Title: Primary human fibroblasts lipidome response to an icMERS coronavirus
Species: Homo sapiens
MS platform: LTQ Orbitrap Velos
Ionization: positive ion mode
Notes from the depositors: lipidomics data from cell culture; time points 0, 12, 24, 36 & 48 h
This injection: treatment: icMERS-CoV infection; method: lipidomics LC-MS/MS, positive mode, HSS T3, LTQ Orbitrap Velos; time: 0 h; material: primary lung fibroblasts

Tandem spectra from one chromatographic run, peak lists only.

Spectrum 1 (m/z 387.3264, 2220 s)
>25%: 201.1113. 5-25%: 369.3932 326.3251 219.0713 327.2125 313.3270. <5%: 310.2910 370.2806 247.1358 125.0648.

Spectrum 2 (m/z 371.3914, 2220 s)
>25%: 371.3905 325.3297. 5-25%: 326.3329 324.3261.

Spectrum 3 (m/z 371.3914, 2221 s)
>25%: 325.3368 326.3398. 5-25%: 259.2220 353.4330 355.1248. <5%: 241.1307 315.1957 128.9457 354.2934 311.2050.

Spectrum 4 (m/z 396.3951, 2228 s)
>25%: 379.3499 338.2918 130.0487 336.3792 339.3375 352.3891. 5-25%: 250.2309 124.1612 295.2811 281.2303.

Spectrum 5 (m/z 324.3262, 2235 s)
>25%: 306.3000 307.2578. 5-25%: 296.2804 279.1458 268.2817 264.2803 300.8276 95.1325 125.0767 254.1434.

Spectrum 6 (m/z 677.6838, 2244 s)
>25%: 339.3460 340.3386 338.3458. 5-25%: 659.6303 322.3123 661.5060. <5%: 321.3968 621.4217 617.9740 603.5445.

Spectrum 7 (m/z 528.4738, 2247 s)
>25%: 510.4680 511.5192 493.3788 442.6570 468.3990 470.6554 244.1548 520.0413. 5-25%: 472.5184 471.6974.

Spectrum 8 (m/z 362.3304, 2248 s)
>25%: 344.3074 176.1755 175.1441. 5-25%: 345.3690 135.0164 214.2544 288.2512 323.2521 245.1896 318.3570.

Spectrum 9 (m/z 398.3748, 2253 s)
>25%: 380.3882 128.0709. 5-25%: 128.9529 111.0431 235.8043 117.1188 351.9576 268.3007.

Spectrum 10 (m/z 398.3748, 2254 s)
>25%: 380.4348 381.3821 338.3962. 5-25%: 299.3157 353.3118 114.0475 326.1948 314.1876 199.1516 128.0414.

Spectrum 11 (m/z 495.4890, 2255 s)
>25%: 477.4755 478.4903. 5-25%: 459.2870 487.3575 410.2586 439.3864 360.4256 440.3982 351.3695 421.4023.

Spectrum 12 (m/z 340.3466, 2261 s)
>25%: 322.3977. 5-25%: 150.1630 178.0732 152.1321 136.1513 225.1292 81.1103 242.2894 95.1165 137.1200.

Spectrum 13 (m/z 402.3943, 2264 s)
>25%: 283.2633 115.0752. 5-25%: 325.3671 191.1068 280.2504 166.0195 359.0320 259.9708 389.2906 272.0508.

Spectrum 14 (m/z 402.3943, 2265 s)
>25%: 115.0101 385.3850 384.3653. 5-25%: 97.0173 85.0760 99.0754 111.0734 325.2570 109.1327 123.1197.

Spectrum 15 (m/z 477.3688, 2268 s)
>25%: 459.5004 460.4321. 5-25%: 419.4341 417.3914 458.4960 446.4665 237.0250 433.3038 428.2423 123.0955.

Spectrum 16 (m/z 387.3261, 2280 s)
>25%: 201.0917 369.3846. 5-25%: 326.3467 325.3747 219.0381 173.1236 327.2577. <5%: 370.4325 189.1382 345.2970.

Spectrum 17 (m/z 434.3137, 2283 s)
>25%: 416.4344 417.4507 235.1996 376.3588. 5-25%: 323.0677 339.2407 294.2668 168.1096 321.0571 290.2848.

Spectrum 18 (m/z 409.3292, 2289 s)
>25%: 391.3735. 5-25%: 151.0989 392.4719 123.0707 365.2693 351.2719 125.0362. <5%: 239.2549 165.1754 191.1729.

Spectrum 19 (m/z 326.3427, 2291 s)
>25%: 308.3564 251.0483 309.3066. 5-25%: 280.3198 318.2662 267.1971 182.1984 281.2707 282.2581 163.1378.

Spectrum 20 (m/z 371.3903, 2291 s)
>25%: 371.3904 325.3297. 5-25%: 326.3328 324.3257. <5%: 195.0371.

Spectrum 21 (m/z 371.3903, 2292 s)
>25%: 325.3791 326.3340 354.9333. 5-25%: 353.3482 259.1425 268.2576 129.0299 147.0197 241.1570. <5%: 362.3195.

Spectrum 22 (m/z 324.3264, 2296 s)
>25%: 306.3509 264.3287. 5-25%: 307.3340 125.1662 265.2557 268.2957 152.1820 267.3347 282.7873 175.1864.

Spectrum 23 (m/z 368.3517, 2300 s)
>25%: 324.3849. 5-25%: 340.4188 323.3695. <5%: 350.4023.

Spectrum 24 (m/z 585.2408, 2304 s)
>25%: 568.0959 211.1017. 5-25%: 339.9448 566.5447. <5%: 568.7175 525.5141 565.2425 527.2307 529.3265 524.6562.

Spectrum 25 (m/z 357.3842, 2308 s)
>25%: 312.3527 339.3803. 5-25%: 247.2849 349.0835. <5%: 209.1089 313.1865 340.2502 197.0333 135.1035 235.1711.

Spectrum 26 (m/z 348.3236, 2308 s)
>25%: 348.3256. <5%: 306.3172 170.1773 198.1320 120.9699 120.9980 136.9012 165.8442 346.2018.

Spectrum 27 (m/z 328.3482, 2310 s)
>25%: 253.0497 251.1060 311.2015 283.1599 286.3090 175.0554. 5-25%: 145.0068 225.2498 287.0776 254.0367.

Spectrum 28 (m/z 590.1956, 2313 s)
>25%: 573.6192 572.7244 571.4664. 5-25%: 555.6423 563.9493 530.5720 516.5263 379.4365 557.5847 476.7408.

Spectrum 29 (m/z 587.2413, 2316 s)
>25%: 570.0678. 5-25%: 211.2032 342.0195 212.1570 568.5959. <5%: 213.2262 341.1777 502.6613 567.8497 339.9564.

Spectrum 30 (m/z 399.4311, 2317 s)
>25%: 299.1768 255.2591. 5-25%: 273.2473 381.4419 128.9477 199.1524 231.1949 111.0879 296.3416 382.3145.

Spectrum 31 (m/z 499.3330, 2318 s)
>25%: 443.2711. 5-25%: 499.3333 387.2083.

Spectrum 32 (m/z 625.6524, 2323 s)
>25%: 313.3295 312.3261 314.3329. <5%: 365.9542 362.3346 260.7403 164.7945 296.9337 343.9572 479.8843.

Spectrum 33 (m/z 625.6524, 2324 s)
>25%: 312.3878. <5%: 607.5709 608.6478 614.3233.

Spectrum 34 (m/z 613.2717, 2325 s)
>25%: 595.5052 594.6713 356.2067 549.5770. 5-25%: 553.5113 596.5380 550.5987 358.1918 357.2293 313.2534.

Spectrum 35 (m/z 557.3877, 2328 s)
>25%: 539.4872 540.4852 538.5444 501.3940. 5-25%: 497.4945 439.1079 500.3366 499.3929 512.3571 400.9652.

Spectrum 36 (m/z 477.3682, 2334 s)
>25%: 468.8561 460.4370 419.4271 432.4421 417.3571 433.4460 421.3636 441.4830 403.3418 431.6692.

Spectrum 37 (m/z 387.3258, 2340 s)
>25%: 201.1575 370.3723 331.1913. 5-25%: 369.2969 326.3867 352.3176 325.3962 173.1158 219.1674. <5%: 332.2429.

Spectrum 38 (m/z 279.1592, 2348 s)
>25%: 149.0237.

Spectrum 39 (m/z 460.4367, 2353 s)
>25%: 130.9993 112.9979. 5-25%: 443.4330 404.3865 191.1697 400.4336 441.9003 111.0994 415.3566 125.1293.

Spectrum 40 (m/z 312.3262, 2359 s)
>25%: 294.2475. 5-25%: 295.2675 252.1479 266.2100 253.1306 270.2040 272.1836 177.0912 255.1232 235.1983.

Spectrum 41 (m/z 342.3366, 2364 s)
>25%: 311.2946 298.3105 282.3183. 5-25%: 297.2983 318.3558 201.1145 256.1444 327.3620 138.8862.

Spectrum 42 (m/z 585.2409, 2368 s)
>25%: 568.3798 567.5093. 5-25%: 340.1384 211.2168 566.6218 541.5959 371.3957 558.5692 527.5076 472.5469.

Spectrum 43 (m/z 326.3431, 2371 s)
>25%: 326.3418. <5%: 266.9894 266.0049 164.9206 224.9821.

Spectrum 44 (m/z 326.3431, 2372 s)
>25%: 308.3309 250.9773. 5-25%: 266.2523 309.1854 228.1175 175.0412 153.1131. <5%: 99.0738 238.9276 214.1873.

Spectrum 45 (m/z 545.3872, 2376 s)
>25%: 527.6090 500.4638. 5-25%: 487.4927 526.4646 489.4477 405.3925 485.3797 536.9232 517.4765 454.4076.

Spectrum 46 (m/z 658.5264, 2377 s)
>25%: 546.4916 475.4875. 5-25%: 630.6330. <5%: 138.0680 363.2828 641.6862 501.5546 504.5713 640.9190 598.6098.

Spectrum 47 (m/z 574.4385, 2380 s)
>25%: 556.5287 518.4271 529.5376 461.4587 557.5338 511.3016 514.5560. 5-25%: 490.2554 555.6646 486.9416.

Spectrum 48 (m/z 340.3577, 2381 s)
>25%: 284.3491. 5-25%: 323.3616 322.3511 280.2307 281.0959 268.2399. <5%: 297.2159 266.2607 285.2623 282.3036.

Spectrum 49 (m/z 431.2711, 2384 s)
>25%: 375.2083. 5-25%: 319.1458 431.2708 98.9841. <5%: 149.0233 311.2939 208.9535 210.9505 125.1320.

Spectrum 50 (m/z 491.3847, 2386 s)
>25%: 473.5175. 5-25%: 474.4473 435.4128 417.4744 483.0946 455.5258 270.3210 325.3423 434.3669. <5%: 123.0233.

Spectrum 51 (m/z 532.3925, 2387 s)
>25%: 431.2708 375.2082 487.3335. <5%: 319.1464.

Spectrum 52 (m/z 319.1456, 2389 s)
>25%: 263.0834 319.1459. <5%: 128.9538.

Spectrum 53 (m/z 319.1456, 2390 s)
>25%: 263.0965 301.3040 151.1478. 5-25%: 202.2504 123.1079 261.2936 133.0850 291.3319. <5%: 161.0810 109.0369.

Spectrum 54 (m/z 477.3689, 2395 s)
>25%: 459.3947 460.3832. 5-25%: 432.4132 419.4640 421.3891 417.4620 268.2400 433.2914 431.4640 181.0916.

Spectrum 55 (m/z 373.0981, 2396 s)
>25%: 287.0067 357.0675 268.9963. 5-25%: 285.0099 327.3351 283.2622 286.0093 283.0505. <5%: 267.0003 301.0597.

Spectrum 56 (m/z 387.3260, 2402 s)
>25%: 201.0334. 5-25%: 369.3040 219.0945 326.3332 173.0402 325.3174 243.1903. <5%: 217.1703 351.3548 203.0592.

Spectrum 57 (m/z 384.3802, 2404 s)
>25%: 323.3317 366.3717. 5-25%: 310.3116 155.1190 128.9531 103.0753 272.2965 146.0371 91.8982 138.1047.

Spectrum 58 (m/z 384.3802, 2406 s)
>25%: 366.3539 310.3532 367.4175 338.3686 356.3781. 5-25%: 324.3753 339.2996 300.3736 175.0668 297.2940.

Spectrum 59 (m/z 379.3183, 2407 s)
>25%: 361.3500. 5-25%: 333.4076 267.2316 225.1006 151.0585 291.1681 281.3064 253.3073 323.1707 165.1993.

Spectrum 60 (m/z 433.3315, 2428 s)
>25%: 127.0341 275.1123 141.0494 293.2000 85.0634 289.1647 307.1725. 5-25%: 99.1119 148.9369 166.9976.

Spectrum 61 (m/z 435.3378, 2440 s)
>25%: 417.4065 141.1428 377.4489 127.0406 375.3819 128.1054 323.1888 290.2489. 5-25%: 295.2730 85.0602.

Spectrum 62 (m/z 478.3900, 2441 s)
>25%: 434.4097. 5-25%: 461.5106 433.4998. <5%: 462.4381 154.1055 432.7160 225.0909 394.0807 435.4542 335.3184.

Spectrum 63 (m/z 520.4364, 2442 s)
>25%: 503.3858 408.4669. 5-25%: 512.4121 484.3094 171.0862 407.4327 460.4832 461.1455 485.5042 435.1364.

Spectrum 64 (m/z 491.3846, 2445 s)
>25%: 473.5007 431.5083. 5-25%: 435.3800 433.4384 474.4422 455.4310 417.5093 449.5361 483.0468 179.0348.

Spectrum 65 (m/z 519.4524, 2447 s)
>25%: 407.4035 406.3790 501.5335. 5-25%: 504.5750 365.4338 405.4368 364.4150 459.2970 353.3871. <5%: 510.8531.

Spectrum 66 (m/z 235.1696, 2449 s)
>25%: 118.1336 217.1385 193.1031. 5-25%: 179.1015 174.8615 163.1210. <5%: 151.1635 123.0515 131.0854 149.0884.

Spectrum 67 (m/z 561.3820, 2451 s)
>25%: 543.3928 544.4362 501.5033 503.4488. 5-25%: 516.5257 449.2337 529.5715 525.7967 473.6940 411.9161.

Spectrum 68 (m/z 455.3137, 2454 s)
>25%: 315.1791 437.6522 329.2873 436.9054 438.4696 395.4035 413.3117 239.2820 216.1728. 5-25%: 211.1212.

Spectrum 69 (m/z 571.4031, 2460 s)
>25%: 553.5629 554.5696 511.4732 562.9515. 5-25%: 552.6270 371.2613 486.3770 513.4775 258.3057 283.2551.

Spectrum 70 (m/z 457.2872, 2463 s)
>25%: 457.2838 401.2237. 5-25%: 345.1608. <5%: 330.1753 316.1602 315.1575 203.1388 329.1724 171.1119 357.2708.

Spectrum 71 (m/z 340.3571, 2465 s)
>25%: 323.3658 280.2479. 5-25%: 311.3748 266.2693 298.0844 111.1396 270.2747 213.2339 95.1306 152.0742.

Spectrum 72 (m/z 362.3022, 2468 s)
>25%: 344.3711 345.4285 132.1768 251.2449 320.3099 178.2020 207.1940. 5-25%: 139.1147 326.3191 155.1870.

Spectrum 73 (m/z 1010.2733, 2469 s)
>25%: 636.3309 654.3261. 5-25%: 925.3829 992.5874 993.4301 340.0192 653.6288 952.6005 635.4540. <5%: 841.3828.

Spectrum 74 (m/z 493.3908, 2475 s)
>25%: 475.5480 433.3470. 5-25%: 349.3308 434.4492 448.4787 363.4433 123.0517 343.3452 461.4352 474.8523.

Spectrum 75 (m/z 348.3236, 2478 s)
>25%: 330.2440 288.2357 244.9141 289.3062 272.1667. 5-25%: 134.9632 230.2416 168.1592 124.1464 306.2687.

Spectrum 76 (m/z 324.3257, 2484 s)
>25%: 306.3622 307.3627. 5-25%: 279.0527 229.0471 267.2757 265.1356 180.0883 264.1956 268.2366 223.0908.

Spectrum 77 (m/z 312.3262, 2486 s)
>25%: 294.3247. 5-25%: 277.0275 134.9004 202.1515 238.1761 253.2781 295.1484 212.2488 254.1541 199.1748.

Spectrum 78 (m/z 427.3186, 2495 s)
>25%: 269.1846 307.3003 409.3703 217.0261 410.3904 287.2939. 5-25%: 185.1174 399.4291 129.0726 353.3047.

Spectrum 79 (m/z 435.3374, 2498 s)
>25%: 417.4701 291.2539 127.1394 141.0730 276.1696 290.2083 277.2260 142.1068 85.0932. 5-25%: 128.0537.

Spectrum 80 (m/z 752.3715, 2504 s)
>25%: 665.5344 693.5445 184.0159 689.0972 392.2248 611.7100 627.6783 735.3591. 5-25%: 628.7593 569.5118.

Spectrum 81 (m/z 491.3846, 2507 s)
>25%: 473.4773 474.4535 483.1709. 5-25%: 431.3644 403.2590 446.1743 281.1997 433.5019 417.4132 328.3917.

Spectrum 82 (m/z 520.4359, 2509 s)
>25%: 503.4300 502.4597. 5-25%: 460.3591 435.1545 436.1007 474.4360 348.8485 337.2827 462.4200. <5%: 389.9589.

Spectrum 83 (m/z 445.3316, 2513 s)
>25%: 429.1247 307.1901 139.0079. 5-25%: 289.1652 141.0890 427.4199 305.1694 287.1652 389.3560 148.9298.

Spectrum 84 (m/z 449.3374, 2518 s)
>25%: 431.5012. 5-25%: 123.0342 413.4995 165.1180 289.3189 109.0978 375.4367 151.1138 393.3402 139.0781.

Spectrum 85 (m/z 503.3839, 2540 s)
>25%: 485.4702 486.4535. 5-25%: 386.3787 281.1122 371.2600 461.4739 415.2485 447.4300 449.4622 391.3414.

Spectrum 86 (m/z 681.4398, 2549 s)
>25%: 663.7751 649.5986 623.6872. 5-25%: 621.4494 664.6864 546.5593 580.4548 643.7382 341.8347 584.8256.

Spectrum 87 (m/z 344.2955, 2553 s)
>25%: 254.3137 327.3394 326.3192. 5-25%: 298.9057 302.3048 241.2004 106.1206 282.3333 122.9136 273.1539.

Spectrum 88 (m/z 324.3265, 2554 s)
>25%: 306.3636 307.3251 264.2571. 5-25%: 309.3534 186.0914 279.1120 297.8217 289.2450 237.1812 211.1281.

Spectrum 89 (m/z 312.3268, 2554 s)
>25%: 312.3260. <5%: 253.8907.

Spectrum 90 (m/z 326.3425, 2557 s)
>25%: 250.9781 308.3530 309.1963 266.0185. 5-25%: 280.3341 270.1519 174.9626 306.9073 132.1074 151.1660.

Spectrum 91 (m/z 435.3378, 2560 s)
>25%: 291.2195 277.2433 141.0666 142.1418 276.2102 290.1660 275.0790 84.9676 128.1398 150.0173.

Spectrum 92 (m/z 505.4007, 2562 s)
>25%: 488.5794 497.0427 445.3765 469.5125 461.4484 375.4152 265.3313 221.1495 407.4163. 5-25%: 448.8302.

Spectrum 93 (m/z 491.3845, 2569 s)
>25%: 473.5634 431.4772. 5-25%: 446.4746 474.5107 433.4708 435.4506. <5%: 208.2125 378.4110 357.4412 448.8448.

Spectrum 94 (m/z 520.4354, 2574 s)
>25%: 503.3561 502.4538. 5-25%: 512.1983 464.4559 476.2783 461.1490 490.3160 463.5548 460.4468 417.4488.

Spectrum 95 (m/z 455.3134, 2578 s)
>25%: 437.4906 329.2933 315.1541 438.4053 447.0758 436.7524 399.3520. 5-25%: 217.1328 420.5028 395.2760.

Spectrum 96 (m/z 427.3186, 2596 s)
>25%: 269.2249 287.2707 315.3138. 5-25%: 128.9928 367.3667 380.3732 203.1842 185.1472 410.4901 371.4019.

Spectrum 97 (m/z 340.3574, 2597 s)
>25%: 322.3489 304.1612. 5-25%: 266.2086 83.0733 323.1756 264.3145 305.3647 224.2839 296.0785 164.0698.

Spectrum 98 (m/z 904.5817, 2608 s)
>25%: 287.0363 599.6594 625.7674 719.8240. 5-25%: 887.9363 457.4293 879.7333 784.8000 643.4920 635.7653.

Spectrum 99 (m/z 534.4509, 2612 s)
>25%: 516.5611 517.3843 474.4417. 5-25%: 526.0345 414.2668 149.1844 447.4034 499.3580 476.4765 446.3248.

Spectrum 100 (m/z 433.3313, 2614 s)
>25%: 275.0620 289.0714 141.0754 148.9120 127.0241 85.0505. 5-25%: 307.1499 293.1264 99.0408 415.3189.
